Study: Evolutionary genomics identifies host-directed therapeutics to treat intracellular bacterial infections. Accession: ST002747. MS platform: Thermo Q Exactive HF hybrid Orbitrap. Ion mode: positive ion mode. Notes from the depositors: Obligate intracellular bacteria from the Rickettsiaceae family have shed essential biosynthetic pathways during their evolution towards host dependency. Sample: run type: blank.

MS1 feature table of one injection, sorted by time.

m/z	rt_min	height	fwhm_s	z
196.1611	4.40	2.5e5	6	-
196.1551	4.40	1.0e5	7	-
234.1335	4.42	8.3e4	81	-
77.0390	4.42	3.4e5	4	-
182.9946	4.42	1.9e5	12	-
214.0703	4.43	1.7e5	9	-
142.9589	4.45	1.8e5	6	-
299.9124	4.46	2.2e5	63	-
241.0018	4.46	8.1e4	37	-
104.1070	4.47	2.4e5	8	-
371.3266	4.47	2.0e5	11	-
197.1674	4.47	1.3e5	8	-
69.0448	4.47	1.3e5	8	-
143.1179	4.47	1.1e5	24	-
77.0390	4.49	2.9e5	4	-
753.6122	4.49	1.1e5	5	-
141.9520	4.49	8.2e4	12	-
72.9371	4.51	1.9e5	8	-
114.0913	4.52	1.1e6	2	-
196.1189	4.52	1.0e5	26	-
538.5380	4.52	9.2e4	5	-
182.9392	4.52	9.1e4	20	-
97.9688	4.52	1.4e6	25	-
84.0808	4.52	1.4e6	8	-
196.1554	4.52	1.0e5	3	-
155.9936	4.52	8.4e4	35	-
397.7934	4.52	8.3e4	25	-
180.0218	4.53	1.9e5	4	-
222.0164	4.53	9.4e4	27	-
183.0008	4.53	9.0e4	2	-
196.1868	4.53	8.5e4	11	-
196.0167	4.53	8.5e4	3	-
142.9911	4.54	2.9e5	59	-
183.9849	4.54	2.4e5	21	-
141.0658	4.54	2.4e5	47	-
170.9850	4.54	1.4e5	4	-
187.9808	4.54	9.8e4	5	-
98.9615	4.54	9.3e4	22	-
225.0146	4.54	8.2e4	5	-
123.0552	4.54	1.2e6	89	-
136.9999	4.54	2.7e5	54	-
130.9664	4.54	1.5e5	54	-
122.0964	4.55	5.2e5	40	1
182.9926	4.56	2.9e5	7	-
196.1777	4.56	2.8e5	7	-
314.8495	4.56	1.1e5	8	-
196.2188	4.56	8.7e4	16	-
98.0964	4.56	8.1e4	27	-
214.0329	4.56	1.8e5	11	-
99.0136	4.56	1.1e5	9	-
196.1834	4.58	9.8e4	15	-
182.9946	4.58	2.8e5	56	-
112.9559	4.58	8.6e4	49	-
146.1539	4.59	2.3e5	5	-
99.0132	4.59	8.6e4	2	-
214.1084	4.60	1.6e5	6	-
214.1457	4.61	2.3e5	10	-
161.9694	4.61	1.2e5	32	-
234.1150	4.61	9.4e4	5	-
122.0811	4.61	9.1e4	18	-
124.0869	4.61	1.1e5	4	-
140.9616	4.62	5.7e5	80	-
139.9986	4.62	2.3e5	49	-
354.9316	4.62	2.1e5	71	-
198.1597	4.62	1.1e5	11	-
135.1015	4.63	9.0e5	78	-
182.9757	4.63	2.4e5	7	-
290.2686	4.63	1.6e5	16	-
196.1554	4.63	1.2e5	6	-
319.8883	4.63	9.7e4	14	-
116.0818	4.63	4.1e5	47	-
189.0733	4.63	1.6e5	6	-
550.3496	4.63	8.6e4	10	-
90.9766	4.64	1.1e5	5	-
77.9988	4.64	8.1e4	10	-
355.0406	4.65	9.4e4	52	-
96.9719	4.65	1.7e5	58	-
288.8911	4.65	1.4e5	41	-
116.9719	4.65	9.7e4	17	-
309.0529	4.66	3.0e5	8	-
201.9757	4.66	1.3e5	17	-
413.9564	4.66	1.2e5	10	-
197.1672	4.66	1.0e5	7	-
183.0093	4.66	8.9e4	31	-
355.9322	4.66	8.2e4	6	-
99.0134	4.67	1.2e5	2	-
183.0296	4.67	9.7e4	12	-
87.0553	4.67	9.4e4	45	-
197.0009	4.67	8.3e4	7	-
214.0302	4.68	1.7e5	22	-
141.9652	4.68	8.1e4	4	-
143.9590	4.69	4.7e5	39	-
183.9848	4.69	2.9e5	7	-
268.0265	4.70	1.8e5	9	-
358.0878	4.70	1.2e5	6	-
118.1225	4.71	1.3e6	2	-
219.1741	4.71	2.4e5	75	-
240.2321	4.71	1.2e5	5	-
182.9393	4.71	9.9e4	10	-
96.9612	4.71	9.7e4	44	-
202.1433	4.71	8.7e4	6	-
132.1018	4.72	1.4e6	8	-
343.2952	4.72	1.3e6	7	1
224.0115	4.72	1.1e6	28	-
192.1593	4.72	1.1e6	5	1
274.2738	4.72	4.6e5	14	-
129.9585	4.72	3.0e5	54	-
182.9758	4.72	2.7e5	14	-
182.1902	4.72	2.1e5	16	-
115.0753	4.72	1.9e5	6	-
184.9890	4.72	1.9e5	6	-
137.9983	4.72	1.6e5	16	-
218.1534	4.72	1.1e5	6	-
230.2475	4.72	9.5e4	17	-
317.0613	4.72	9.4e4	3	-
110.5218	4.72	3.6e5	12	-
423.2882	4.72	2.2e5	3	-
530.2872	4.72	1.3e5	6	-
187.9844	4.72	1.1e5	19	-
158.1174	4.72	9.6e4	5	-
99.0137	4.73	1.4e5	5	-
232.2098	4.74	4.2e5	4	-
328.8919	4.74	9.8e4	45	-
313.9284	4.74	9.3e4	44	-
345.8472	4.74	8.1e4	4	-
60.0445	4.74	1.3e6	17	-
61.0398	4.74	1.1e6	37	-
213.0868	4.74	1.2e5	26	-
72.0808	4.75	5.2e5	138	-
182.9773	4.75	2.5e5	10	-
90.9766	4.75	1.9e5	2	-
112.0505	4.75	1.7e5	36	-
214.0702	4.75	1.5e5	4	-
246.2425	4.75	1.4e5	6	-
139.1229	4.75	1.0e5	31	-
114.0913	4.76	1.2e6	19	-
136.0617	4.76	1.1e6	21	-
166.0861	4.76	3.4e5	10	-
96.0443	4.76	1.5e5	19	-
95.9734	4.76	1.3e5	56	-
154.0861	4.76	8.4e4	5	-
251.1275	4.76	8.1e4	17	-
99.0136	4.76	1.5e5	3	-
181.9928	4.77	1.7e5	39	-
97.9687	4.78	1.5e6	7	1
214.0799	4.78	5.0e5	14	-
214.1456	4.78	2.2e5	5	-
108.0443	4.78	8.4e4	10	-
258.1698	4.78	8.3e4	7	-
286.8916	4.78	2.2e5	36	-
137.9877	4.78	1.2e5	26	-
505.7489	4.78	9.3e4	29	-
131.9742	4.79	1.5e5	57	-
158.9612	4.79	9.6e4	19	-
214.1050	4.80	2.9e5	22	-
182.9981	4.80	1.4e5	10	-
196.1832	4.80	1.3e5	2	-
88.1121	4.81	9.3e5	32	-
60.0576	4.81	2.5e5	24	-
304.8913	4.81	1.9e5	32	-
246.8624	4.81	1.5e5	37	-
203.1389	4.81	1.2e5	5	-
113.0709	4.81	1.1e5	6	-
295.8705	4.81	1.0e5	14	-
109.0223	4.82	3.2e5	31	-
303.9038	4.83	9.8e4	14	-
183.0315	4.83	9.7e4	10	-
110.5218	4.83	3.0e5	5	-
214.0688	4.83	1.4e5	10	-
72.9371	4.84	2.2e5	25	-
197.1672	4.84	1.1e5	10	-
183.0302	4.84	1.1e5	22	-
146.1175	4.84	8.2e4	8	-
330.9154	4.85	6.3e5	54	-
116.1433	4.85	6.1e5	45	-
332.9104	4.85	2.6e5	50	-
307.8995	4.85	1.6e5	41	-
77.9988	4.85	1.2e5	12	-
433.8188	4.85	1.2e5	25	-
409.8200	4.85	9.7e4	30	-
89.5067	4.85	4.9e5	58	-
318.7921	4.85	8.2e4	45	-
99.0134	4.86	1.3e5	5	-
119.0855	4.86	9.0e4	23	-
217.0094	4.86	8.1e4	4	-
100.9323	4.87	1.3e5	37	-
214.9726	4.87	1.1e5	5	-
213.2115	4.87	1.0e5	10	-
114.0662	4.87	1.1e6	6	-
118.0883	4.87	8.2e5	7	-
214.0701	4.87	1.5e5	12	-
276.1187	4.87	1.4e5	13	-
197.1670	4.87	1.0e5	12	-
87.0804	4.88	1.8e5	37	-
175.1381	4.89	1.4e5	5	-
136.0617	4.90	1.0e6	9	-
209.9457	4.90	2.4e5	150	-
157.9738	4.90	1.4e5	47	-
258.0363	4.90	9.8e4	5	-
61.0398	4.90	1.1e6	5	-
